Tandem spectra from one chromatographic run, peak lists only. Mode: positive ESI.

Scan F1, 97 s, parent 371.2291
110.0713; 39 / 127.0867; 511 / 128.0707; 29 / 129.1023; 999 / 130.1056; 46 / 132.1020; 45 / 139.0866; 27 / 141.1024; 47 / 147.0767; 25 / 155.0816; 914 / 156.0851; 52 / 169.1337; 43 / 195.1129; 37 / 197.1285; 58 / 197.1650; 65 / 215.1391; 25 / 217.1547; 44 / 222.1239; 270 / 223.1081; 101 / 225.1600; 376 / 226.1552; 208 / 226.1638; 66 / 240.1345; 918 / 241.1383; 76 / 242.1865; 47 / 254.1502; 320 / 258.1451; 263 / 270.1814; 36 / 314.2079; 31 / 324.2283; 27 / 325.2233; 40 / 334.2131; 44 / 335.2076; 42 / 352.2235; 345 / 353.2259; 144 / 371.2329; 734

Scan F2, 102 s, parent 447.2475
101.0710; 27 / 102.0551; 19 / 110.0714; 14 / 116.0707; 20 / 118.0864; 41 / 128.1071; 13 / 129.1023; 36 / 146.0602; 24 / 150.0586; 17 / 155.1180; 14 / 171.1130; 35 / 173.1286; 773 / 174.1320; 50 / 181.0973; 65 / 183.1130; 245 / 183.1493; 20 / 184.1164; 15 / 199.1078; 52 / 201.1235; 415 / 202.1270; 24 / 211.1080; 51 / 211.1444; 12 / 229.1186; 999 / 230.1223; 70 / 237.0872; 24 / 245.1136; 28 / 246.1171; 33 / 247.1292; 90 / 249.1269; 33 / 280.1658; 38 / 312.1557; 12 / 330.1661; 64

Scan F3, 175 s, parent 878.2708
171.0767; 147 / 211.1442; 171 / 302.1715; 286 / 326.2080; 124 / 337.0598; 175 / 339.0752; 99 / 341.0912; 164 / 412.0673; 101 / 456.0947; 129 / 463.1023; 114 / 465.1057; 158 / 480.1544; 140 / 483.1160; 165 / 493.1264; 433 / 511.1427; 127 / 518.1348; 143 / 535.1143; 157 / 535.1595; 198 / 537.1522; 584 / 553.1213; 172 / 569.1409; 102 / 579.1401; 100 / 597.1484; 175 / 598.1841; 115 / 602.2024; 262 / 608.2141; 149 / 619.1813; 244 / 628.1816; 281 / 641.1747; 210 / 646.1920; 999 / 647.1956; 264 / 664.2034; 343 / 682.2137; 134 / 708.2316; 109 / 726.2393; 206 / 770.2661; 155

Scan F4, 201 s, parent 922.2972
285.0283; 168 / 337.0365; 152 / 337.0600; 240 / 368.0796; 278 / 456.0942; 149 / 463.1035; 131 / 465.1046; 203 / 471.1031; 124 / 479.0984; 316 / 483.1175; 140 / 493.1263; 559 / 497.1085; 128 / 505.1125; 153 / 511.1400; 449 / 534.1392; 162 / 535.1112; 232 / 537.1524; 682 / 538.1530; 128 / 546.1403; 321 / 553.1209; 251 / 555.1631; 125 / 563.1201; 205 / 569.1400; 150 / 572.1199; 241 / 579.1379; 136 / 581.1785; 126 / 590.1298; 999 / 591.1342; 143 / 597.1472; 235 / 608.1391; 320 / 641.1725; 297 / 672.2079; 130 / 770.2659; 220 / 788.2772; 153 / 814.2922; 285 / 832.3035; 125

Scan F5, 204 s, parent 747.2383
307.0129; 198 / 310.0128; 197 / 325.0233; 281 / 336.0396; 184 / 337.0223; 201 / 337.0366; 251 / 342.0625; 209 / 354.0501; 330 / 355.0342; 203 / 365.0183; 435 / 365.0549; 200 / 368.0769; 402 / 369.1226; 999 / 380.0300; 234 / 380.0662; 180 / 395.1375; 421 / 407.1017; 719 / 412.0684; 761 / 425.1120; 229 / 438.0846; 209 / 462.1437; 399 / 472.1281; 195 / 475.1765; 189 / 493.1857; 311 / 500.1238; 378 / 518.1339; 181 / 519.1664; 293 / 520.1155; 217 / 531.1655; 573 / 537.1765; 649 / 538.1780; 182 / 548.1422; 216 / 557.1464; 225 / 563.1915; 205 / 575.1554; 979 / 576.1600; 206

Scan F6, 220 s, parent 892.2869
353.0913; 166 / 358.0443; 117 / 379.0704; 69 / 397.0818; 99 / 412.0683; 73 / 450.1067; 70 / 456.0952; 74 / 463.1028; 271 / 467.1330; 99 / 493.1208; 288 / 495.1292; 102 / 507.1406; 66 / 519.1341; 91 / 525.1523; 183 / 535.1579; 88 / 536.1462; 74 / 537.1492; 155 / 541.1583; 111 / 551.1676; 153 / 562.1360; 215 / 569.1798; 170 / 575.1893; 76 / 604.2204; 105 / 622.2297; 300 / 628.1808; 146 / 629.1819; 78 / 642.2006; 84 / 646.1916; 75 / 648.2449; 70 / 655.1901; 75 / 660.2081; 999 / 661.2122; 206 / 678.2187; 435 / 679.2213; 68 / 704.2314; 73 / 726.2258; 66

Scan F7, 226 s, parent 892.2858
337.0604; 245 / 344.0290; 169 / 367.0470; 152 / 399.1333; 133 / 442.0786; 272 / 463.1028; 163 / 465.1073; 174 / 483.1219; 134 / 493.1272; 274 / 495.1172; 273 / 523.1369; 686 / 546.1655; 288 / 555.1268; 164 / 563.1909; 200 / 565.1207; 247 / 583.1318; 252 / 594.1869; 142 / 609.1481; 212 / 627.1578; 312 / 630.2331; 479 / 647.2138; 444 / 656.2145; 413 / 657.2164; 136 / 660.2054; 235 / 674.2242; 999 / 675.2278; 223 / 686.2188; 224 / 692.2422; 297 / 704.2328; 442 / 705.2357; 164 / 716.2175; 140 / 722.2463; 337 / 740.2548; 433 / 741.2599; 142 / 784.2797; 144 / 849.4194; 132

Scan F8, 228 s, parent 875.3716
254.1117; 45 / 297.1429; 24 / 326.1565; 47 / 327.1628; 13 / 337.1238; 24 / 338.1327; 78 / 398.1911; 24 / 410.1782; 24 / 411.1851; 98 / 428.1736; 13 / 436.1804; 13 / 439.1801; 23 / 440.1872; 39 / 454.2177; 62 / 473.0488; 13 / 499.2129; 17 / 513.2401; 46 / 528.2516; 165 / 529.2583; 21 / 553.2828; 30 / 556.2474; 23 / 569.2676; 17 / 642.3185; 47 / 685.3027; 32 / 711.3764; 21 / 712.3394; 99 / 713.3475; 22 / 741.3862; 39 / 756.3393; 261 / 757.3436; 72 / 768.3738; 27 / 769.3781; 13 / 785.3786; 999 / 786.3814; 252 / 815.3768; 135 / 816.3773; 33

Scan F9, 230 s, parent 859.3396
360.1919; 117 / 361.1963; 220 / 362.1985; 104 / 365.1038; 370 / 370.0957; 87 / 409.1291; 88 / 415.1155; 999 / 418.1263; 788 / 427.1148; 102 / 430.1387; 195 / 440.1099; 214 / 443.1337; 93 / 455.1104; 130 / 457.1367; 189 / 478.2255; 258 / 493.1715; 115 / 506.2196; 158 / 507.2156; 283 / 510.1761; 123 / 528.1870; 335 / 529.1923; 131 / 534.2160; 240 / 535.2101; 410 / 537.1625; 88 / 540.1737; 182 / 552.2245; 458 / 553.2255; 99 / 555.1742; 114 / 558.1874; 105 / 561.2230; 94 / 563.2057; 97 / 581.2166; 326 / 582.2167; 133 / 596.2510; 168 / 607.2327; 111 / 719.2946; 107

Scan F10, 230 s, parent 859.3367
264.1423; 96 / 324.0893; 91 / 342.0995; 99 / 360.1923; 95 / 361.1948; 265 / 365.1042; 324 / 370.0943; 96 / 409.1301; 117 / 415.1157; 999 / 418.1263; 938 / 430.1367; 216 / 440.1107; 109 / 455.1106; 158 / 457.1371; 162 / 478.2241; 327 / 480.1782; 131 / 496.1738; 100 / 506.2177; 288 / 507.2148; 307 / 510.1764; 151 / 522.2523; 96 / 528.1891; 304 / 534.2151; 157 / 535.2100; 394 / 536.2147; 95 / 540.1741; 170 / 551.2162; 118 / 552.2245; 442 / 553.2249; 160 / 555.1739; 126 / 558.1851; 158 / 561.2268; 124 / 563.2048; 147 / 581.2183; 415 / 607.2302; 124 / 693.3020; 179

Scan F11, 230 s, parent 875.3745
254.1109; 42 / 281.1117; 22 / 314.2052; 26 / 314.2202; 23 / 326.1562; 40 / 327.1646; 26 / 338.1327; 87 / 363.1273; 25 / 410.1769; 33 / 411.1856; 100 / 418.1260; 24 / 428.2101; 22 / 436.1815; 37 / 439.1792; 44 / 454.2166; 43 / 499.2397; 35 / 513.2401; 40 / 528.2521; 161 / 529.2551; 38 / 546.8630; 22 / 553.2845; 25 / 612.2813; 28 / 638.2979; 23 / 642.3190; 43 / 685.2948; 33 / 712.3387; 129 / 713.3573; 43 / 741.3934; 27 / 756.3388; 321 / 757.3444; 109 / 767.3685; 42 / 785.3782; 999 / 786.3798; 342 / 797.3671; 26 / 815.3767; 146 / 816.3818; 29

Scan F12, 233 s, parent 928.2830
419.0620; 196 / 434.0731; 200 / 445.0792; 168 / 465.1039; 179 / 475.1010; 270 / 476.0828; 180 / 501.0792; 229 / 501.1159; 669 / 503.0954; 302 / 515.1091; 371 / 518.0952; 457 / 527.0955; 294 / 533.1195; 813 / 545.1059; 690 / 557.0929; 169 / 559.1342; 763 / 562.1224; 388 / 563.1172; 222 / 575.1035; 758 / 577.1456; 504 / 589.1318; 402 / 603.1600; 320 / 607.1435; 391 / 619.1299; 999 / 620.1329; 228 / 621.1723; 241 / 633.1575; 413 / 640.2156; 168 / 651.1697; 572 / 658.2269; 408 / 663.1558; 184 / 676.2371; 174 / 681.1676; 252 / 696.2060; 376 / 714.2155; 434 / 795.2578; 250

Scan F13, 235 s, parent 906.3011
337.0598; 186 / 344.0294; 147 / 368.0808; 142 / 369.1224; 170 / 381.0615; 120 / 423.1201; 141 / 425.1121; 128 / 453.1182; 116 / 456.0949; 126 / 463.1025; 161 / 465.1054; 219 / 467.1466; 160 / 483.1168; 181 / 493.1269; 475 / 508.1858; 131 / 511.1367; 184 / 535.1108; 198 / 537.1523; 621 / 538.1560; 127 / 546.1645; 134 / 553.1213; 170 / 563.1941; 240 / 564.1775; 122 / 597.1484; 144 / 618.2345; 163 / 623.1646; 118 / 630.2337; 315 / 636.2460; 130 / 641.1747; 221 / 647.2121; 213 / 656.2124; 333 / 674.2235; 999 / 675.2264; 251 / 692.2333; 402 / 754.2715; 178 / 798.2985; 149

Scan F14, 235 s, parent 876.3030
254.9945; 94 / 321.0649; 118 / 322.0496; 94 / 337.0594; 130 / 338.1329; 125 / 339.0753; 127 / 344.0292; 90 / 368.0785; 139 / 411.1871; 92 / 415.1163; 88 / 418.1268; 90 / 423.1207; 177 / 449.1370; 88 / 454.2167; 101 / 463.1023; 84 / 465.1068; 100 / 467.1477; 107 / 479.0965; 93 / 483.1155; 97 / 493.1270; 447 / 511.1351; 151 / 528.2519; 155 / 537.1521; 229 / 546.1674; 110 / 618.2345; 110 / 630.2375; 102 / 647.2133; 135 / 656.2120; 172 / 674.2269; 242 / 713.3414; 87 / 756.3402; 239 / 757.3447; 227 / 785.3793; 999 / 786.3823; 831 / 787.3849; 91 / 815.3721; 137

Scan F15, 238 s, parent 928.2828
359.0415; 171 / 360.1923; 239 / 421.0779; 152 / 445.0788; 194 / 458.0742; 155 / 465.1041; 196 / 475.1018; 300 / 501.0790; 239 / 501.1155; 506 / 515.1080; 337 / 518.0949; 417 / 527.0925; 278 / 533.1172; 699 / 545.1053; 504 / 559.1343; 668 / 562.1221; 331 / 571.1206; 164 / 575.1033; 741 / 577.1454; 470 / 589.1336; 358 / 603.1611; 225 / 607.1435; 478 / 619.1299; 999 / 620.1329; 169 / 621.1724; 271 / 633.1583; 314 / 640.2168; 180 / 651.1704; 550 / 652.2150; 216 / 658.2258; 415 / 676.2361; 266 / 681.1648; 197 / 696.2057; 316 / 714.2161; 338 / 732.2263; 151 / 795.2579; 157

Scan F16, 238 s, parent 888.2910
321.0648; 151 / 335.0440; 141 / 337.0595; 353 / 339.0757; 172 / 394.0820; 135 / 395.1381; 265 / 438.0833; 182 / 449.1361; 999 / 449.1826; 168 / 450.1383; 148 / 461.1225; 195 / 467.1469; 332 / 477.1791; 257 / 479.1339; 293 / 488.1604; 161 / 489.1187; 246 / 491.1219; 434 / 493.1624; 149 / 507.1293; 131 / 509.1319; 758 / 519.1421; 736 / 527.1413; 129 / 533.1699; 139 / 534.2014; 449 / 562.1970; 147 / 589.2079; 207 / 608.2009; 131 / 644.2502; 485 / 656.2495; 265 / 662.2607; 380 / 673.2287; 225 / 682.2291; 428 / 700.2396; 619 / 701.2427; 157 / 718.2493; 270 / 736.2605; 138

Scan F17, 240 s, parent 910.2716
306.1788; 144 / 380.1800; 155 / 417.1200; 223 / 419.0622; 159 / 445.0782; 143 / 447.0946; 239 / 457.1259; 258 / 471.1193; 142 / 474.1054; 186 / 483.1054; 208 / 489.1289; 707 / 501.1161; 999 / 519.1281; 144 / 527.0943; 255 / 527.1315; 275 / 529.1122; 269 / 531.1129; 452 / 541.1238; 762 / 544.1104; 349 / 553.1096; 164 / 559.1353; 480 / 571.1218; 380 / 585.1490; 291 / 589.1324; 283 / 601.1196; 989 / 603.1608; 298 / 615.1489; 229 / 633.1585; 473 / 640.2526; 155 / 663.1562; 171 / 666.2319; 257 / 678.2320; 142 / 684.2424; 407 / 702.2546; 228 / 722.2217; 272 / 740.2317; 286

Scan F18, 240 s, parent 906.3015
337.0596; 232 / 339.0755; 127 / 344.0289; 146 / 368.0780; 145 / 369.1225; 152 / 395.0663; 138 / 449.1365; 140 / 463.1023; 162 / 465.1055; 172 / 467.1476; 153 / 483.1168; 158 / 491.1219; 149 / 493.1275; 406 / 508.1860; 174 / 509.1308; 180 / 511.1363; 197 / 519.1403; 139 / 535.1108; 195 / 537.1526; 604 / 553.1202; 166 / 563.1954; 205 / 564.1733; 147 / 597.1498; 165 / 618.2334; 126 / 623.1656; 132 / 630.2341; 257 / 636.2473; 146 / 641.1748; 254 / 647.2120; 274 / 656.2104; 287 / 674.2235; 999 / 675.2253; 217 / 692.2339; 421 / 718.2499; 149 / 754.2715; 181 / 798.2977; 139

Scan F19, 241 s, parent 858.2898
321.0644; 141 / 323.0425; 87 / 323.0800; 88 / 335.0438; 108 / 337.0586; 252 / 339.0751; 118 / 353.0543; 104 / 394.0811; 115 / 395.1375; 252 / 420.0976; 97 / 435.1433; 127 / 438.0839; 100 / 449.1358; 999 / 449.1835; 160 / 450.1393; 142 / 451.1281; 97 / 461.1225; 120 / 467.1458; 325 / 477.1791; 219 / 479.1355; 160 / 489.1186; 116 / 491.1213; 120 / 493.1621; 106 / 507.2149; 88 / 509.1316; 360 / 519.1420; 347 / 533.1699; 95 / 533.2175; 118 / 534.2004; 338 / 535.2061; 93 / 589.2072; 144 / 644.2500; 198 / 673.2281; 116 / 682.2278; 215 / 700.2388; 106 / 767.3669; 101

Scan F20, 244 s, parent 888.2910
321.0651; 147 / 335.0441; 146 / 337.0598; 307 / 339.0753; 158 / 351.0769; 138 / 353.0555; 142 / 394.0821; 147 / 395.1382; 270 / 438.0840; 182 / 449.1362; 999 / 449.1834; 213 / 461.1231; 188 / 465.1311; 151 / 467.1470; 345 / 477.1796; 264 / 479.1345; 313 / 488.1607; 174 / 489.1189; 257 / 491.1216; 349 / 493.1628; 140 / 507.1292; 135 / 509.1320; 748 / 519.1422; 807 / 534.2015; 418 / 562.1970; 163 / 589.2089; 180 / 608.2005; 150 / 644.2500; 485 / 656.2505; 278 / 662.2610; 430 / 673.2281; 214 / 682.2288; 445 / 700.2396; 658 / 701.2418; 142 / 718.2497; 258 / 736.2612; 165

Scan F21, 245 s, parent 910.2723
375.0368; 166 / 417.1193; 193 / 419.0634; 147 / 447.0947; 316 / 457.1256; 200 / 460.0896; 142 / 471.1174; 192 / 474.1075; 211 / 483.1048; 266 / 489.1292; 759 / 501.1162; 999 / 519.1293; 144 / 527.1001; 217 / 527.1319; 205 / 529.1116; 378 / 531.1127; 396 / 541.1237; 752 / 544.1102; 370 / 553.1100; 246 / 559.1332; 412 / 571.1211; 326 / 585.1499; 346 / 589.1321; 216 / 601.1199; 962 / 602.1221; 147 / 603.1597; 334 / 615.1479; 251 / 633.1595; 439 / 640.2504; 146 / 663.1559; 240 / 666.2332; 230 / 678.2323; 153 / 684.2432; 355 / 702.2514; 211 / 722.2208; 229 / 740.2310; 263

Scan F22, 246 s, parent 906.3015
337.0596; 216 / 339.0754; 141 / 344.0288; 138 / 369.1223; 190 / 425.1122; 144 / 456.0941; 144 / 463.1027; 142 / 465.1049; 186 / 467.1465; 142 / 483.1162; 181 / 491.1208; 136 / 493.1269; 519 / 508.1863; 173 / 509.1316; 175 / 511.1391; 218 / 535.1111; 231 / 537.1526; 614 / 546.1628; 147 / 553.1208; 174 / 563.1951; 226 / 569.1416; 138 / 597.1482; 173 / 623.1638; 139 / 630.2346; 250 / 636.2453; 146 / 641.1746; 257 / 647.2129; 271 / 656.2117; 356 / 674.2239; 999 / 675.2271; 243 / 692.2340; 410 / 700.2394; 128 / 718.2496; 128 / 736.2603; 138 / 754.2703; 203 / 798.2977; 165

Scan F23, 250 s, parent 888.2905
321.0648; 147 / 337.0594; 362 / 339.0751; 191 / 395.1381; 261 / 435.1442; 144 / 438.0834; 193 / 449.1360; 999 / 449.1831; 231 / 461.1236; 177 / 465.1306; 135 / 467.1468; 352 / 477.1790; 276 / 479.1338; 331 / 488.1598; 202 / 489.1183; 237 / 491.1224; 407 / 493.1630; 180 / 507.1302; 137 / 509.1319; 813 / 519.1420; 780 / 534.2012; 496 / 551.2258; 147 / 562.1963; 158 / 572.1815; 161 / 589.2081; 218 / 608.2004; 143 / 644.2494; 476 / 645.2513; 131 / 656.2498; 291 / 662.2607; 380 / 673.2280; 238 / 682.2282; 410 / 700.2396; 676 / 701.2428; 164 / 718.2493; 260 / 736.2601; 170

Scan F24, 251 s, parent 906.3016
321.0649; 166 / 337.0598; 203 / 339.0755; 129 / 369.1221; 134 / 456.0948; 158 / 463.1020; 184 / 465.1056; 229 / 483.1172; 157 / 493.1268; 512 / 508.1871; 154 / 511.1393; 184 / 519.1404; 131 / 535.1085; 187 / 537.1527; 593 / 546.1656; 210 / 548.1163; 125 / 553.1210; 186 / 563.1940; 254 / 564.1728; 134 / 569.1418; 126 / 579.1399; 126 / 597.1501; 136 / 618.2332; 127 / 623.1638; 142 / 630.2340; 253 / 641.1746; 216 / 647.2134; 271 / 656.2110; 420 / 670.2353; 125 / 674.2238; 999 / 675.2257; 175 / 688.2394; 345 / 692.2347; 425 / 736.2601; 139 / 754.2716; 184 / 798.2976; 173

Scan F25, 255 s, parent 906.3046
280.0382; 231 / 320.0569; 370 / 321.0639; 196 / 337.0596; 432 / 352.0700; 213 / 447.0952; 288 / 463.1036; 155 / 465.1055; 893 / 466.1111; 185 / 483.1169; 250 / 491.1213; 200 / 492.0922; 311 / 493.1255; 411 / 509.1322; 145 / 535.1112; 999 / 536.1130; 415 / 537.1527; 437 / 553.1212; 270 / 563.1954; 193 / 579.1377; 620 / 580.1392; 244 / 597.1484; 218 / 605.1544; 275 / 606.1565; 145 / 623.1640; 568 / 624.1664; 226 / 626.2132; 161 / 630.2356; 234 / 641.1745; 425 / 647.2104; 169 / 648.2329; 154 / 656.2114; 312 / 674.2233; 890 / 692.2313; 321 / 754.2700; 209 / 798.2964; 161

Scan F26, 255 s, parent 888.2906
280.0384; 430 / 298.0491; 182 / 320.0572; 426 / 321.0651; 206 / 337.0599; 579 / 352.0464; 125 / 352.0702; 269 / 377.0780; 145 / 395.1383; 228 / 447.0953; 345 / 449.1364; 377 / 465.1060; 876 / 467.1466; 163 / 479.1320; 153 / 483.1168; 235 / 491.1215; 309 / 492.0922; 339 / 505.1136; 121 / 507.1221; 147 / 509.1317; 437 / 519.1423; 297 / 534.2015; 132 / 535.1111; 999 / 536.1145; 167 / 553.1209; 141 / 561.1264; 196 / 579.1379; 395 / 597.1490; 139 / 605.1542; 209 / 623.1650; 251 / 641.1749; 172 / 644.2501; 205 / 662.2615; 166 / 682.2288; 158 / 700.2397; 235 / 718.2505; 119

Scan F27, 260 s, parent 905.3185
280.0380; 175 / 320.0571; 299 / 321.0646; 148 / 337.0598; 327 / 352.0708; 126 / 377.0766; 103 / 447.0956; 225 / 465.1062; 632 / 466.1096; 95 / 476.0992; 107 / 483.1165; 179 / 491.1216; 141 / 492.0925; 228 / 507.1234; 100 / 509.1313; 153 / 535.1111; 999 / 536.1125; 144 / 537.1539; 133 / 548.1799; 120 / 553.1212; 167 / 561.1274; 230 / 579.1375; 587 / 580.1376; 91 / 597.1490; 172 / 605.1531; 323 / 623.1641; 546 / 624.1663; 114 / 630.2340; 112 / 641.1738; 297 / 658.2286; 152 / 674.2222; 195 / 690.2564; 456 / 691.2577; 304 / 704.2217; 149 / 798.2946; 113 / 840.2802; 109

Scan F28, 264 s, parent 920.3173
351.0763; 57 / 353.0910; 156 / 358.0440; 77 / 369.1225; 85 / 408.0966; 59 / 412.0680; 72 / 423.1684; 59 / 456.0942; 59 / 463.1021; 211 / 467.1310; 87 / 468.1169; 93 / 493.1199; 152 / 495.1296; 85 / 525.1502; 143 / 537.1523; 198 / 546.1637; 145 / 553.1245; 72 / 562.1345; 232 / 563.1901; 82 / 569.1393; 76 / 569.1804; 167 / 581.1708; 56 / 628.2163; 140 / 632.2485; 109 / 637.1810; 57 / 650.2602; 210 / 655.1938; 60 / 656.2115; 128 / 657.2123; 59 / 670.2273; 88 / 676.2747; 65 / 688.2390; 999 / 689.2401; 223 / 706.2483; 310 / 707.2524; 85 / 817.2703; 53

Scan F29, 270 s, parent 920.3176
321.0649; 60 / 351.0752; 76 / 353.0907; 182 / 358.0444; 98 / 369.1231; 81 / 381.0632; 83 / 412.0682; 70 / 425.1115; 70 / 436.0916; 67 / 456.0941; 116 / 463.1025; 214 / 467.1327; 97 / 468.1159; 62 / 481.1623; 72 / 493.1177; 223 / 495.1298; 133 / 507.1454; 95 / 525.1525; 186 / 537.1509; 205 / 546.1651; 88 / 551.1677; 132 / 562.1346; 211 / 563.1922; 77 / 569.1796; 200 / 618.2344; 61 / 628.2188; 103 / 632.2509; 93 / 650.2606; 258 / 651.2618; 61 / 656.2137; 188 / 670.2294; 94 / 676.2795; 66 / 688.2393; 999 / 689.2424; 243 / 706.2501; 339 / 707.2531; 92

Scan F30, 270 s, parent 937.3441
353.0909; 138 / 358.0442; 77 / 369.1222; 67 / 396.0602; 71 / 412.0683; 81 / 456.0947; 184 / 463.1028; 194 / 467.1338; 117 / 493.1153; 115 / 495.1299; 171 / 525.1531; 77 / 535.1110; 86 / 537.1503; 161 / 546.1643; 70 / 551.1675; 98 / 562.1338; 219 / 563.1918; 70 / 564.1768; 69 / 569.1809; 128 / 611.1668; 76 / 632.2496; 74 / 641.1741; 61 / 650.2612; 214 / 655.1887; 103 / 656.2141; 93 / 670.2306; 72 / 676.2749; 67 / 688.2398; 999 / 689.2424; 260 / 706.2504; 530 / 707.2524; 119 / 754.2575; 105 / 768.2861; 96 / 786.2974; 114 / 812.3115; 75 / 890.3208; 99

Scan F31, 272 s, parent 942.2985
364.1485; 330 / 391.1040; 139 / 417.0464; 150 / 473.0978; 170 / 484.0897; 104 / 499.0977; 161 / 515.0962; 124 / 527.0953; 769 / 537.1252; 372 / 545.1054; 106 / 559.1220; 999 / 560.1259; 153 / 563.1398; 105 / 569.1130; 120 / 571.1216; 195 / 575.1049; 106 / 577.1335; 208 / 581.1515; 245 / 585.1392; 122 / 589.1281; 154 / 591.1603; 112 / 603.1486; 393 / 607.1306; 921 / 608.1342; 167 / 619.1306; 299 / 621.1577; 288 / 633.1454; 223 / 651.1575; 978 / 652.1597; 256 / 672.2422; 274 / 696.1910; 99 / 710.2213; 102 / 733.1851; 110 / 788.2293; 114 / 795.2624; 138 / 853.2631; 222

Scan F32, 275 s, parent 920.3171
321.0647; 70 / 351.0753; 67 / 353.0910; 170 / 358.0444; 95 / 369.1226; 86 / 412.0681; 75 / 436.0921; 84 / 450.1087; 64 / 456.0946; 143 / 463.1027; 231 / 467.1326; 121 / 481.1612; 71 / 493.1183; 204 / 495.1296; 145 / 507.1424; 105 / 525.1526; 178 / 537.1512; 209 / 546.1647; 89 / 551.1682; 150 / 562.1345; 206 / 563.1920; 91 / 564.1741; 77 / 569.1788; 173 / 603.2233; 74 / 628.2198; 118 / 632.2506; 104 / 650.2604; 251 / 651.2623; 67 / 656.2138; 172 / 670.2299; 105 / 674.2248; 59 / 676.2783; 77 / 688.2396; 999 / 689.2419; 226 / 706.2499; 301 / 707.2539; 67

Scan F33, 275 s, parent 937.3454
358.0442; 96 / 410.1118; 74 / 450.1062; 71 / 456.0952; 132 / 463.1023; 139 / 493.1171; 133 / 495.1294; 140 / 507.1422; 72 / 508.1869; 74 / 525.1505; 102 / 535.1096; 87 / 537.1462; 161 / 546.1635; 99 / 551.1680; 122 / 562.1353; 175 / 563.1918; 98 / 569.1809; 91 / 579.1381; 76 / 628.2214; 71 / 632.2508; 86 / 641.1734; 73 / 650.2610; 309 / 655.1885; 129 / 656.2109; 140 / 670.2283; 93 / 676.2774; 83 / 688.1859; 81 / 688.2399; 999 / 689.2402; 178 / 706.2505; 540 / 707.2538; 84 / 768.2851; 125 / 786.2968; 125 / 798.2969; 85 / 812.3112; 106 / 830.3196; 91

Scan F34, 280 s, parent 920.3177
351.0761; 62 / 353.0913; 161 / 358.0443; 107 / 369.1224; 107 / 412.0674; 64 / 425.1129; 60 / 436.0914; 80 / 456.0941; 116 / 461.0870; 61 / 463.1027; 241 / 467.1339; 123 / 468.1152; 72 / 481.1632; 71 / 493.1188; 200 / 495.1293; 133 / 507.1443; 105 / 508.1848; 66 / 525.1528; 165 / 537.1505; 213 / 546.1635; 76 / 551.1681; 101 / 562.1344; 185 / 563.1913; 62 / 564.1733; 73 / 569.1805; 148 / 603.2235; 71 / 628.2187; 117 / 632.2507; 106 / 650.2605; 261 / 656.2131; 181 / 670.2282; 87 / 676.2772; 80 / 688.2396; 999 / 689.2426; 245 / 706.2499; 302 / 707.2534; 82

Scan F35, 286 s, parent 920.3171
351.0754; 92 / 353.0912; 204 / 358.0451; 67 / 369.1212; 84 / 410.1122; 72 / 456.0949; 110 / 463.1028; 231 / 467.1336; 95 / 468.1180; 68 / 481.1621; 98 / 493.1149; 199 / 495.1296; 150 / 507.1479; 80 / 525.1514; 162 / 537.1502; 190 / 546.1647; 93 / 551.1683; 73 / 562.1349; 207 / 563.1916; 63 / 564.1764; 93 / 569.1410; 69 / 569.1808; 161 / 603.2223; 83 / 618.2318; 62 / 628.2184; 80 / 632.2484; 101 / 650.2614; 202 / 656.2127; 170 / 670.2278; 104 / 674.2235; 89 / 676.2748; 75 / 688.2396; 999 / 689.2426; 265 / 706.2507; 326 / 707.2541; 94 / 754.2573; 65

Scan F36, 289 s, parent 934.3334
254.9941; 117 / 337.0594; 125 / 344.0281; 110 / 368.0791; 116 / 395.0650; 111 / 397.1536; 159 / 423.1194; 116 / 435.1064; 125 / 453.1433; 114 / 456.0950; 120 / 463.1035; 132 / 465.1057; 146 / 467.1465; 113 / 483.1156; 161 / 493.1259; 399 / 511.1374; 199 / 535.1110; 201 / 537.1526; 528 / 538.1530; 110 / 548.1189; 120 / 553.1216; 120 / 574.1973; 148 / 591.2235; 168 / 597.1472; 124 / 641.1746; 205 / 641.2501; 136 / 646.2653; 157 / 658.2651; 271 / 664.2818; 108 / 675.2436; 198 / 684.2446; 271 / 702.2550; 999 / 703.2573; 289 / 720.2655; 274 / 782.3011; 163 / 826.3266; 147

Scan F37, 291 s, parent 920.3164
351.0749; 84 / 353.0913; 145 / 355.1059; 69 / 358.0446; 93 / 369.1220; 71 / 381.0634; 61 / 394.0815; 61 / 436.0902; 64 / 456.0947; 84 / 463.1026; 230 / 467.1338; 91 / 468.1171; 67 / 481.1641; 90 / 493.1180; 240 / 495.1299; 164 / 525.1531; 170 / 537.1499; 200 / 546.1636; 61 / 551.1677; 70 / 562.1329; 229 / 563.1923; 101 / 564.1781; 76 / 569.1398; 60 / 569.1789; 171 / 618.2360; 70 / 628.2191; 85 / 632.2500; 86 / 650.2598; 291 / 651.2614; 100 / 656.2110; 100 / 670.2281; 142 / 688.2396; 999 / 689.2445; 237 / 706.2517; 262 / 707.2504; 94 / 786.2994; 67

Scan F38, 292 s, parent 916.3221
321.0650; 223 / 335.0440; 171 / 337.0593; 377 / 339.0752; 262 / 344.0291; 168 / 363.0513; 152 / 368.1028; 167 / 423.1692; 295 / 438.0833; 195 / 449.1359; 999 / 461.1229; 181 / 465.1304; 164 / 467.1465; 326 / 477.2156; 169 / 479.1332; 345 / 489.1194; 215 / 491.1228; 428 / 493.1619; 152 / 505.2110; 247 / 509.1319; 918 / 516.1912; 170 / 519.1422; 683 / 537.1249; 150 / 562.2334; 448 / 590.2289; 157 / 617.2380; 172 / 618.2228; 163 / 666.2691; 173 / 672.2814; 403 / 684.2831; 236 / 690.2927; 442 / 701.2597; 243 / 710.2607; 343 / 728.2701; 752 / 729.2767; 196 / 746.2801; 174

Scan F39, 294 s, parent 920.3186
351.0398; 72 / 351.0756; 119 / 353.0910; 159 / 358.0464; 63 / 369.1221; 85 / 393.0996; 56 / 412.0688; 112 / 423.1200; 67 / 423.1697; 55 / 456.0934; 106 / 463.1020; 220 / 467.1338; 127 / 468.1167; 70 / 487.1355; 81 / 493.1190; 87 / 495.1280; 159 / 525.1524; 127 / 530.1059; 71 / 537.1459; 144 / 546.1663; 98 / 551.1667; 112 / 562.1343; 188 / 569.1791; 180 / 603.2238; 93 / 628.2188; 98 / 632.2493; 82 / 641.1751; 65 / 650.2609; 247 / 656.2119; 153 / 670.2275; 120 / 688.2396; 999 / 689.2411; 224 / 706.2501; 304 / 714.2551; 59 / 768.2866; 80 / 786.2943; 77

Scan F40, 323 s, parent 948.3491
353.0909; 123 / 358.0434; 92 / 395.1024; 67 / 412.0698; 74 / 436.0911; 86 / 453.1433; 73 / 456.0944; 96 / 461.0868; 77 / 463.1022; 245 / 467.1337; 104 / 468.1177; 97 / 479.1960; 63 / 493.1200; 130 / 495.1284; 156 / 507.1401; 80 / 507.1891; 57 / 525.1509; 162 / 536.2200; 66 / 537.1464; 130 / 551.1677; 125 / 562.1358; 162 / 569.1779; 134 / 574.1962; 104 / 601.1696; 77 / 631.2551; 71 / 655.1893; 77 / 656.2470; 80 / 660.2809; 74 / 678.2917; 191 / 684.2437; 202 / 698.2606; 73 / 702.2559; 70 / 716.2707; 999 / 717.2737; 281 / 734.2849; 236 / 735.2856; 73

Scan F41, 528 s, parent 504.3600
101.0597; 14 / 107.0856; 18 / 109.0650; 16 / 109.1013; 17 / 111.0805; 39 / 113.0597; 26 / 121.1012; 21 / 123.0804; 56 / 125.0959; 23 / 137.0961; 37 / 139.0751; 16 / 151.1118; 16 / 157.0863; 13 / 169.0864; 16 / 242.8881; 13 / 291.1148; 102 / 343.0673; 13 / 347.1773; 999 / 348.1804; 135 / 403.2400; 503 / 404.2431; 110 / 457.7995; 15 / 459.3024; 82 / 460.3043; 34

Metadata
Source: Pseudomonas sp. NP28-5
MS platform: Q Exactive
Study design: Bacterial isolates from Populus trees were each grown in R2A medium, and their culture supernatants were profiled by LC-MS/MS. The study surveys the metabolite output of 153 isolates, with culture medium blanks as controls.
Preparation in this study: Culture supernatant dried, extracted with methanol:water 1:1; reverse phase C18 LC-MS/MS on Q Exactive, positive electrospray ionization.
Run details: medium: R2A; method: C18 reverse phase, positive mode, Q Exactive; strain: Pseudomonas sp. NP28-5; extract: methanol-water (1:1); material: culture supernatant
Study: Populus trees 153 microbial isolates
